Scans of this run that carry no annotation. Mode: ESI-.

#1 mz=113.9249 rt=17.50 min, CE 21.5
57.0330;1
59.0487;1
68.9943;36
69.9976;34
97.9299;12
113.9249;100

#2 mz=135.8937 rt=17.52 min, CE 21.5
69.0578;3
93.0329;6
102.0789;4
118.9240;3
135.8936;100

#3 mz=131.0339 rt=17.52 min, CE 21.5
87.0438;13
98.9374;6
99.9245;23
113.9249;100
131.0335;8

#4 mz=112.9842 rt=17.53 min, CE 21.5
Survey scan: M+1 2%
68.9943;100
112.9843;10

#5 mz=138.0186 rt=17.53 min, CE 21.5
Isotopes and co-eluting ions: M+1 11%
108.0203;14
111.0068;3
138.0185;100

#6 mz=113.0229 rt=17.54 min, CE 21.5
68.9942;100

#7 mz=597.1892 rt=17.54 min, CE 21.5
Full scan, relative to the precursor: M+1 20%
70.9314;7
70.9357;17
100.9322;24
112.9844;13
115.9192;48
141.8801;4
158.9745;100
215.7939;4
230.9256;6
271.1404;5
402.0076;5
476.8386;5

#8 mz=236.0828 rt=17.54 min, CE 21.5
69.9302;66
91.9300;18
103.9190;26
107.9252;10
135.9930;10
145.9301;10
146.9373;12
168.8786;8
174.0090;28
176.0244;74
178.0402;100
190.9272;10
203.9405;9
204.9387;14
236.0831;25

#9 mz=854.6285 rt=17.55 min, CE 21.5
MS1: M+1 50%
70.8802;12
70.8845;9
94.9611;4
104.0018;3
255.2319;21
279.2332;75
325.8108;4
527.5794;4
581.5742;4
699.7676;4
852.9331;4
854.6288;100

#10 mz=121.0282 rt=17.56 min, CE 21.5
69.9842;3
121.0282;100

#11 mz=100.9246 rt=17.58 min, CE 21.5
70.0571;10
100.9246;100

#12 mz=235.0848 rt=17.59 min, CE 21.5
90.9318;50
102.9320;31
103.9189;22
106.9273;20
128.9848;28
145.0151;100
146.9587;53
155.1088;16
168.1203;15
178.0403;35
199.8501;29
202.9391;33
206.7581;16
223.1273;21
233.1797;18

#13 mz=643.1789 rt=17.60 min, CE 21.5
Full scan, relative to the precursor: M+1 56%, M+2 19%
63.0424;4
65.9741;3
66.9828;4
80.9501;4
100.9322;25
115.9195;38
158.9745;100
300.2919;4
497.7878;5

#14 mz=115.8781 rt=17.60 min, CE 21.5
70.1541;10
99.9244;100

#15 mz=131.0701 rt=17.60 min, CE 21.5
59.0121;3
71.0572;12
71.0616;7
71.0647;4
85.0644;6
87.0439;20
98.9379;5
99.9244;25
113.0236;3
113.9250;100
131.0700;18

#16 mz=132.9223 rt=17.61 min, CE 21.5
100.9322;9
115.9194;100
116.9195;4
132.9222;19

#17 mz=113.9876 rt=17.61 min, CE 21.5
68.9943;100
69.9976;86
70.8821;10
97.9298;39
113.9877;19

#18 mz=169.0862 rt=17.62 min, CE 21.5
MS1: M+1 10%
97.0646;6
125.0595;15
125.0958;100
134.0360;5
139.8427;5
169.0862;39

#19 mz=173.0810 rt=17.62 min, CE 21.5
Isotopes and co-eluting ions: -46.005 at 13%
59.0122;11
70.0675;37
99.9243;13
100.9323;5
111.0801;55
115.9190;11
116.9273;11
127.1121;5
129.0911;7
129.8778;23
173.0810;100

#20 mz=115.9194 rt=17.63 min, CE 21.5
70.4304;1
99.9243;12
115.9194;100

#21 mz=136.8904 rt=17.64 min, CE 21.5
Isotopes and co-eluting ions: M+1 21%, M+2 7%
93.0331;12
136.8906;100

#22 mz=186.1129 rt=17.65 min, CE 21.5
52.8929;3
70.8993;20
98.0468;3
99.9242;5
123.9596;3
125.0959;54
127.8882;4
138.9079;3
142.8972;12
158.8920;19
186.1127;100

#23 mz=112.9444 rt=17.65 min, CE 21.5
68.9943;100

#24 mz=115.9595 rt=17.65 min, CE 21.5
99.9243;100
115.9600;4

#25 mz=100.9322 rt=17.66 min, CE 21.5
99.9244;25
100.8999;1
100.9246;23
100.9321;100

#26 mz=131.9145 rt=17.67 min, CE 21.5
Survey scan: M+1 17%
99.9243;7
100.9321;6
115.9193;100

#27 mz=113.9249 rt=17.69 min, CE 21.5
68.9943;33
69.9976;28
97.9299;11
113.9249;100

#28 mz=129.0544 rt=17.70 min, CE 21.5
84.9372;24
85.0281;55
99.9244;100
101.0229;20
102.0283;15
129.0546;17

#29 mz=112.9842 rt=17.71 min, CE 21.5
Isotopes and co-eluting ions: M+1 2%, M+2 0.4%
68.9943;100
112.9842;9

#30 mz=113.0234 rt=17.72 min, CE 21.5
68.9942;100

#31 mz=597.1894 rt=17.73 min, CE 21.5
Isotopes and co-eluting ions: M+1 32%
60.0787;4
96.8530;4
100.9321;23
112.9840;14
115.9193;42
152.9220;4
158.9744;100
337.6974;5
365.1879;5

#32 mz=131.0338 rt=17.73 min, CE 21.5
69.8772;19
69.8814;10
85.0643;6
87.0437;17
98.9376;4
99.9243;31
113.9248;100
131.0332;8

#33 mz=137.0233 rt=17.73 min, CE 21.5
54.0072;9
93.0330;100
99.9239;12
137.0232;86

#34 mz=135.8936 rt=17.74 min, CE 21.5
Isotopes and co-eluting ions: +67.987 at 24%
58.9532;4
71.0545;8
71.0595;10
71.0628;7
93.0331;6
99.9242;5
104.9431;4
110.1062;4
135.8936;100

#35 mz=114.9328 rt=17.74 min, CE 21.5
68.9942;11
97.9299;10
99.9243;70
114.9327;100

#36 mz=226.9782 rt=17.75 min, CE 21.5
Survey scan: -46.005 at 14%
68.9942;6
112.9843;100

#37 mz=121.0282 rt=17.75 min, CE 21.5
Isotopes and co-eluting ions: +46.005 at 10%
105.9170;3
114.8467;3
121.0282;100

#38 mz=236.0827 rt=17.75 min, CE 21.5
71.0316;38
82.9158;6
91.9298;21
103.9188;37
145.9296;17
160.8839;9
174.0088;23
176.0245;87
178.0399;100
190.9265;12
204.9399;11
236.0829;23

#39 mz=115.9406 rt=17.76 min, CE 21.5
71.0545;4
71.0593;4
99.9243;100

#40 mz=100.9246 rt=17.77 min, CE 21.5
70.0552;5
70.0595;4
100.9246;100

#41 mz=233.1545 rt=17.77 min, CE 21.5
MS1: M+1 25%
80.1100;1
83.0486;2
188.9431;1
201.9397;2
233.1541;100

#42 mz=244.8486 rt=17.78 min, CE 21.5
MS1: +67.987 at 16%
70.0421;42
96.9392;4
99.9242;18
162.9320;5
179.9674;6
180.9881;20
200.8585;100
201.8485;5

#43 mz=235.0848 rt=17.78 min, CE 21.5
59.9216;16
90.9321;61
99.0327;15
102.9322;32
106.9267;21
134.8933;18
145.0158;100
146.9589;56
173.0104;19
176.0249;16
178.0401;15
199.8503;21
202.9399;36
235.0841;16

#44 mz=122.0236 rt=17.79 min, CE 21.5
55.0016;12
70.9129;30
70.9172;37
94.0285;49
122.0234;100

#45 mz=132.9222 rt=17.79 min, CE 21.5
100.9321;9
115.9194;100
116.9196;4
132.9222;18

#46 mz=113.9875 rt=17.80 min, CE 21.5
57.0329;5
59.0487;3
68.9943;100
69.9976;98
70.8808;10
97.9298;45
113.9874;17

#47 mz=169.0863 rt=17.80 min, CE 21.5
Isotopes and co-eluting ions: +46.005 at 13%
71.0486;11
83.9379;5
97.0647;10
97.0708;5
125.0958;100
150.0137;7
169.0860;41

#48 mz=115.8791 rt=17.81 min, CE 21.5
68.8174;45
99.9243;100
115.8781;4

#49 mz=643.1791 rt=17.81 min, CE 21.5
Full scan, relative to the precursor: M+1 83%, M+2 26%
50.9179;3
69.9309;18
69.9352;13
99.0841;3
100.9322;23
115.9193;50
158.9745;100
510.4869;4

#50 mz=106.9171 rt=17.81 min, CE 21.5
55.7046;3
59.2578;4
65.9970;9
68.8286;100
69.8112;3
75.4105;4
97.2669;9
106.9171;15

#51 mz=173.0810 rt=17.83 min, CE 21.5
70.0680;38
99.9243;11
100.9320;4
111.0802;56
115.9193;10
116.9273;13
128.9387;4
129.0913;5
129.8779;12
161.9949;4
173.0811;100

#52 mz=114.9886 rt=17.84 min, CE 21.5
68.9943;10
97.9299;13
99.9244;100

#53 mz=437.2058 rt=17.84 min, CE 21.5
56.2905;5
59.5540;6
68.9942;12
70.3532;41
76.6092;6
99.3936;5
112.9843;100
120.5177;5
127.8330;5

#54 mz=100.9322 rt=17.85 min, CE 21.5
99.9244;25
100.9247;24
100.9322;100
100.9665;1

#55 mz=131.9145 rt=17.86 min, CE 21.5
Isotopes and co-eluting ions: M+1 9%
99.9243;7
100.9322;6
115.9194;100

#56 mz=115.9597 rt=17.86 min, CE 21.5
99.9243;100
115.9576;4

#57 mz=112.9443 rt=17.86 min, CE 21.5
68.9943;100

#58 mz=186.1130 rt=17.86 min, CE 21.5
96.1045;3
99.9242;5
103.9156;4
118.9620;4
125.0959;70
127.8877;5
139.8881;4
142.8974;18
158.8919;25
186.1128;100

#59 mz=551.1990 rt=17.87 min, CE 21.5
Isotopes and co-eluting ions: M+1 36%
50.9624;4
68.9942;9
71.0550;7
71.0599;13
71.0634;8
112.9843;100
221.8367;4

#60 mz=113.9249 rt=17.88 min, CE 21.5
57.0331;1
68.9943;32
69.9976;30
97.9299;12
113.9249;100

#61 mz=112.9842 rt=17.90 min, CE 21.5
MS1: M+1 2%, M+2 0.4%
68.9943;100
112.9843;10

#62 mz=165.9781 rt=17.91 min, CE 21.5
81.9287;2
122.0314;2
122.0607;2
165.9781;100

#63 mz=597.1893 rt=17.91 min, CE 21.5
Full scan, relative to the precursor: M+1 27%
100.9323;18
112.9845;11
115.9193;38
158.9745;100
300.8014;3
434.3722;4
456.0478;4

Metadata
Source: Solanum lycopersicum
MS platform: Thermo Q Exactive Plus Orbitrap
Preparation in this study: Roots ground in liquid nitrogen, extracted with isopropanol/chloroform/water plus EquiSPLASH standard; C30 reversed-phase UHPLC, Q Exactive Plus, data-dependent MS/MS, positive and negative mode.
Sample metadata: treatment: control (no waterlogging); extract: isopropanol/chloroform/methanol lipid extraction; method: C30 reversed phase, negative mode; strain: Moneymaker; material: roots
Study: Hypoxia-driven dynamics of tomato root lipidome
